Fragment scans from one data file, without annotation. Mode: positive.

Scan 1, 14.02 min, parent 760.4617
760.4677 [100],
105.0719 [68],
760.4720 [61],
105.0703 [45],
760.4590 [44],
121.0693 [40],
105.0687 [39],
105.0379 [37],
133.0924 [37],
147.0823 [35],
754.5092 [33],
105.0752 [29],
753.4982 [29],
133.0870 [28],
757.4160 [28],
660.1093 [27],
760.4547 [27],
757.4725 [27],
121.0675 [24],
740.2184 [24],
688.9935 [23],
685.1620 [23],
137.0594 [21],
753.4808 [20],
223.1158 [20],
645.3812 [19],
760.4633 [15],
598.6314 [14]

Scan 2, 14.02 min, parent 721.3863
721.3922 [100],
721.3964 [49],
721.3879 [42],
721.3795 [38],
721.3837 [16],
299.0036 [12],
158.9654 [11],
719.4241 [11],
359.8590 [10],
96.9232 [8],
112.0507 [7],
155.0725 [6],
112.0858 [5],
684.3804 [3],
201.0757 [3],
719.3013 [3],
719.4369 [3],
581.5991 [1]

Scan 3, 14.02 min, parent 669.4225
669.4193 [100],
669.4233 [47],
669.4274 [40],
669.4152 [25],
105.0703 [16],
667.4540 [15],
145.1282 [15],
101.0597 [14],
245.1795 [12],
246.1802 [11],
667.3438 [9],
311.9286 [9],
656.3550 [8],
623.3362 [8],
389.2936 [8],
667.4132 [8],
665.4755 [8],
654.7528 [7],
667.4051 [7],
173.1185 [7],
666.4134 [6],
633.3063 [6],
650.4534 [6],
362.3093 [6],
655.3716 [5],
667.4255 [4],
664.4852 [4],
667.4459 [3]

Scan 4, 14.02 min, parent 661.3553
661.3604 [100],
661.3523 [54],
661.3564 [45],
661.3645 [28],
367.0441 [11],
156.0757 [10],
535.1490 [9],
523.1895 [8],
178.0982 [8],
572.2239 [8],
112.0490 [7],
659.3381 [7],
370.0626 [6],
175.1370 [5],
261.1462 [5],
592.1458 [3]

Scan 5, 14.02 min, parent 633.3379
633.3460 [100],
633.3341 [57],
631.3194 [15],
98.0372 [14],
465.1772 [10],
566.3609 [9],
619.3616 [9],
631.3988 [6],
529.3486 [5],
156.0777 [5]

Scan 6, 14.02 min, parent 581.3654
581.3666 [100],
98.0357 [13],
96.0214 [13],
455.1298 [9],
454.2099 [2]

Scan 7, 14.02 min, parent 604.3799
263.1676 [100],
604.3868 [94],
177.1294 [85],
121.0675 [73],
163.0782 [49],
207.1032 [33],
475.2343 [32],
532.3087 [31],
264.1734 [25],
531.3029 [23],
112.0507 [20],
602.3915 [19],
587.3526 [18],
105.0703 [17],
178.1361 [16],
98.0435 [15],
219.1351 [15],
470.1768 [13],
101.0581 [12]

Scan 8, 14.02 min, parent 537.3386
537.3446 [100],
537.3409 [64],
537.3373 [29],
186.0901 [8],
117.0295 [6],
315.1913 [6],
111.0426 [5],
480.2148 [4],
535.3683 [3]

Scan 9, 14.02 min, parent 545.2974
545.2899 [100],
545.3046 [67],
545.2935 [56],
98.0357 [42],
479.1696 [42],
545.2972 [39],
128.0457 [37],
372.1876 [31],
141.1129 [25],
421.2366 [24],
543.3690 [16],
543.2732 [15],
543.2290 [13],
470.1563 [13],
393.2102 [5]

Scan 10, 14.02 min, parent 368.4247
368.4259 [100],
368.4290 [34],
368.4229 [15],
198.1887 [3]

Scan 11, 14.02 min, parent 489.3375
489.3411 [100],
487.3610 [3],
425.1539 [1]

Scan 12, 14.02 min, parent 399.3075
399.3096 [100],
399.3128 [45],
399.3065 [31],
273.0201 [17],
98.9877 [15],
365.9187 [14],
299.1648 [13],
148.0902 [12],
271.1564 [11],
383.2838 [11],
130.1626 [9],
121.0675 [8],
273.0332 [6],
301.0784 [6],
365.9006 [4],
210.1205 [2]

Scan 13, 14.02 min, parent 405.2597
405.2652 [100],
405.2620 [54],
405.2588 [31],
142.9396 [8],
172.1426 [5],
237.0042 [4],
325.2752 [3],
316.8544 [2]

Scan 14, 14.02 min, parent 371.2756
371.2796 [100],
133.0906 [73],
371.2766 [53],
133.0924 [51],
164.1130 [20],
134.0934 [20],
135.1035 [12],
134.0915 [12],
192.1159 [11],
130.1626 [11],
164.1049 [11],
134.0952 [10],
133.0888 [10],
165.0821 [9],
119.0693 [9],
192.1181 [8],
353.3061 [7],
358.1882 [5],
133.0323 [3]

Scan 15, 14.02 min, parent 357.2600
357.2646 [100],
357.2616 [65],
357.2587 [16],
225.0934 [5],
150.0911 [5],
291.1641 [3]

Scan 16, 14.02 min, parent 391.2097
391.2104 [100],
391.2135 [45],
126.9732 [20],
265.0680 [19],
391.2041 [16],
389.2562 [16],
175.9557 [15],
271.1538 [11],
255.0609 [7]

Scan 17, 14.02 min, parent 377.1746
377.1796 [100],
303.1357 [20],
377.1704 [15],
303.1467 [13],
331.1354 [11],
347.1695 [5]

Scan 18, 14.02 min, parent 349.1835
349.1864 [100],
349.1835 [42],
349.1805 [15],
135.0062 [7],
147.0037 [7],
130.0058 [4],
212.9567 [4]

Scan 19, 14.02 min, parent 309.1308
309.1327 [100],
309.1272 [16],
174.0137 [11],
251.1490 [9],
232.1443 [7],
175.0011 [5],
174.0116 [2]

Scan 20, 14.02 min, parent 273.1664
273.1690 [100],
273.1664 [19],
233.0794 [11]

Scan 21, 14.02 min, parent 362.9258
109.0649 [100],
296.1576 [88],
229.0822 [78],
318.1947 [65],
259.0946 [63],
221.0551 [37]

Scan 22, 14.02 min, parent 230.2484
230.2509 [100],
230.2485 [18],
212.2425 [7],
212.2402 [5]

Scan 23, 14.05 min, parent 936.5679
105.0719 [100],
105.0703 [38],
147.0861 [31],
133.0888 [24],
131.0892 [24],
489.2781 [24],
936.5642 [21],
133.0851 [21],
132.0771 [21],
202.1482 [20],
742.2405 [20],
869.4993 [20],
934.4665 [19],
147.0823 [17],
240.9985 [16],
329.9402 [16],
936.5594 [15],
936.5690 [14],
105.0768 [14],
649.3698 [14],
122.0729 [14],
899.4449 [13],
133.0870 [12],
271.3256 [11],
936.5739 [10],
270.3191 [10],
869.4761 [9],
823.3129 [9]

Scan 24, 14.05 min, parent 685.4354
685.4391 [100],
685.4433 [37],
685.4350 [36],
586.5486 [13],
609.4009 [11]

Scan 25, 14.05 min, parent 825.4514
825.4500 [100],
823.4489 [20],
823.3446 [10],
688.4503 [5]

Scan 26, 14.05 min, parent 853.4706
853.4790 [100],
853.4651 [52],
655.3433 [12],
158.9654 [10],
738.4310 [9],
851.5365 [9],
625.3104 [7],
786.4538 [5],
464.9011 [4]

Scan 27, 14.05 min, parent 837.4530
837.4567 [100],
837.4612 [65],
837.4521 [62],
133.0851 [51],
106.0754 [47],
818.5677 [43],
149.0957 [32],
213.1943 [28],
832.5114 [28],
441.3030 [26],
647.2815 [24],
837.4430 [24],
833.4965 [22],
826.4627 [19],
643.2833 [19],
685.4557 [19],
835.5234 [16],
654.1141 [15],
816.5164 [14],
835.4640 [12],
832.4840 [5],
769.1470 [4],
817.5734 [4]

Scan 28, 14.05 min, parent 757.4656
105.0703 [100],
133.0888 [64],
105.0719 [60],
753.4548 [35],
757.4725 [33],
165.0923 [30],
105.0768 [29],
105.0687 [28],
757.4681 [27],
732.5596 [25],
751.4261 [24],
757.4638 [24],
163.1205 [23],
755.2039 [21],
188.0331 [19],
743.4077 [18],
621.3099 [17],
755.5774 [15],
133.0851 [14],
751.4824 [14],
753.5068 [11],
754.4398 [11],
751.5214 [9],
184.8977 [5],
753.4201 [4]

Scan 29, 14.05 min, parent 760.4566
133.0888 [100],
105.0703 [83],
133.0870 [58],
105.0719 [46],
760.4547 [38],
760.4633 [37],
760.4677 [33],
121.0658 [29],
105.0735 [24],
121.0693 [24],
131.0855 [20],
760.4590 [20],
313.1830 [17],
251.1465 [15],
131.0873 [15],
147.0823 [14],
373.2156 [14],
713.1310 [14],
626.3897 [13],
744.4077 [12],
121.0640 [12],
226.1331 [12],
419.2476 [11],
126.0560 [11],
237.1307 [11],
745.4471 [10],
565.2407 [10],
743.4422 [10]

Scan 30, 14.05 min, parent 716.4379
105.0719 [100],
716.4433 [77],
716.4475 [58],
716.4348 [54],
105.0703 [53],
246.1480 [37],
595.3572 [32],
105.0687 [31],
105.0735 [31],
483.1003 [31],
131.0873 [30],
716.4306 [29],
147.0861 [26],
699.4108 [25],
121.0658 [25],
225.1337 [25],
582.3729 [21],
624.3229 [18],
699.3857 [18],
714.3088 [17],
329.1542 [16],
714.4609 [12],
700.4184 [6],
714.4567 [5],
714.4144 [4]

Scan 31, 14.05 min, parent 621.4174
621.4241 [100],
621.4123 [48],
603.4120 [30],
619.4442 [19],
619.4128 [12],
121.0675 [8],
165.0943 [8],
226.9513 [8],
604.4178 [8],
619.3853 [7],
453.1665 [6],
297.1674 [2]

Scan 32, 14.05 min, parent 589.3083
589.3151 [100],
589.3074 [43],
589.3113 [36],
111.0426 [23],
111.0410 [18],
351.1914 [17],
125.0591 [16],
127.0373 [15],
544.2866 [14],
112.0524 [12],
314.0953 [12],
422.1193 [11],
437.1598 [11],
156.0797 [11],
573.4078 [9],
523.1461 [8],
455.3389 [8],
385.2013 [6],
110.9261 [6],
543.0522 [5],
587.3143 [5],
111.9872 [2]

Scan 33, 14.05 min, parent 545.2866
545.2899 [100],
545.2825 [36],
214.1183 [26],
142.0662 [21],
421.2334 [14],
503.0905 [13],
460.1906 [12],
172.0742 [10]

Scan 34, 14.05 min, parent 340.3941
340.3983 [100],
340.3954 [72],
340.3925 [43],
102.0965 [13],
113.0986 [11],
155.1453 [8]

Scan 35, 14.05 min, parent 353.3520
353.3536 [100],
353.3565 [95],
353.3506 [42],
111.1176 [40],
353.3476 [30],
95.0853 [27],
335.3008 [25],
253.2294 [20],
249.2593 [19]

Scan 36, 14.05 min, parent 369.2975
369.2970 [100],
369.2939 [75],
172.1157 [70],
369.3000 [68],
270.3165 [63],
270.3217 [59]

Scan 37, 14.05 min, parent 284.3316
284.3367 [100],
284.3313 [59],
284.3420 [41],
284.3340 [34],
284.3447 [16],
284.3260 [16],
284.2940 [12]

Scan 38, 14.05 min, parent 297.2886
297.2927 [100],
297.2900 [71],
126.0933 [56],
97.1006 [54],
254.2867 [48],
254.2892 [48],
111.1192 [42],
254.2917 [33]

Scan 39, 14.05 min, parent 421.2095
421.2074 [100],
421.2042 [98],
421.2107 [35],
307.9391 [7],
353.0239 [6],
331.1728 [5],
334.9218 [5],
376.0449 [4],
147.0056 [3],
337.9886 [3],
354.9922 [3],
347.1695 [2],
352.0804 [2],
352.9705 [1],
283.3223 [1]

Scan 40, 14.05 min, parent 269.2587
186.2259 [100],
186.2238 [60],
102.1285 [44],
186.2216 [43],
102.1301 [33],
100.1151 [29],
269.2627 [28],
170.1889 [25],
186.2281 [24],
100.1119 [15],
114.1329 [13],
100.1135 [12],
253.2345 [12],
102.1317 [11],
184.2086 [9],
184.2129 [9],
227.2585 [9],
184.2108 [8],
239.9472 [7],
211.9525 [6],
186.0664 [2]

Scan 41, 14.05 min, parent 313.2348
313.2389 [100],
313.2361 [72],
313.2333 [27],
109.0979 [5],
251.1490 [5],
245.1127 [5],
234.2123 [1]

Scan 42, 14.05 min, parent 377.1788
377.1826 [100],
377.1796 [97],
377.1765 [30],
123.0438 [8],
133.0250 [8],
102.0550 [8],
177.0137 [8],
310.9135 [8],
224.9417 [6],
165.0151 [5],
248.9226 [5],
331.1383 [5],
132.9867 [5],
267.9755 [5],
126.9768 [4],
242.8517 [4],
130.0292 [3],
311.0082 [3],
243.7884 [2],
225.1148 [2],
172.0369 [1]

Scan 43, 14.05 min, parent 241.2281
241.2291 [100],
241.2316 [72],
181.1969 [56],
198.2199 [37],
198.2221 [36],
100.1151 [36]

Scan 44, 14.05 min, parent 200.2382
200.2407 [100],
200.2385 [42],
116.1439 [6],
116.1456 [5]

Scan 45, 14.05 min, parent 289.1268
289.1291 [100],
289.1264 [32],
289.1237 [16],
259.1149 [11],
257.1042 [8],
234.8560 [6],
149.0185 [3],
124.9513 [3]

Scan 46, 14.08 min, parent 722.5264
722.5302 [100],
722.5217 [47],
663.4550 [43],
108.0802 [22],
720.5266 [17],
685.4474 [13],
348.3011 [10],
705.6475 [10],
663.1213 [4]

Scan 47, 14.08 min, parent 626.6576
626.6586 [100],
626.6666 [70],
626.6626 [61],
626.5875 [13]

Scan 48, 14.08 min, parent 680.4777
663.4509 [100],
663.4591 [67],
664.4567 [59],
663.4428 [27],
664.4730 [19],
665.4592 [14],
607.4014 [12],
665.5081 [8],
130.1608 [7],
666.4787 [6],
608.4027 [6],
666.3522 [4],
551.3325 [3],
665.7446 [2],
455.3422 [1],
664.5341 [1],
667.4255 [1],
663.6504 [1]

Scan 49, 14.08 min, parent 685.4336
685.4391 [100],
100.0740 [1],
549.4899 [1]

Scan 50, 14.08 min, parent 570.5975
570.5997 [100],
570.5921 [37],
478.5402 [12]

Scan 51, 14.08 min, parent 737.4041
737.4050 [100],
737.4093 [63],
737.4007 [42],
142.0624 [27],
668.4056 [18],
112.0507 [13],
735.3552 [3]

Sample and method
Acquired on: timsTOF fleX
Run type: blank
Method: timsTOF fleX
Project: TIMSCONVERT Raw Data LC-TIMS-MS/MS MALDI-TIMS-qTOF-DD MAALDI-TIMS-qTOF-IMS
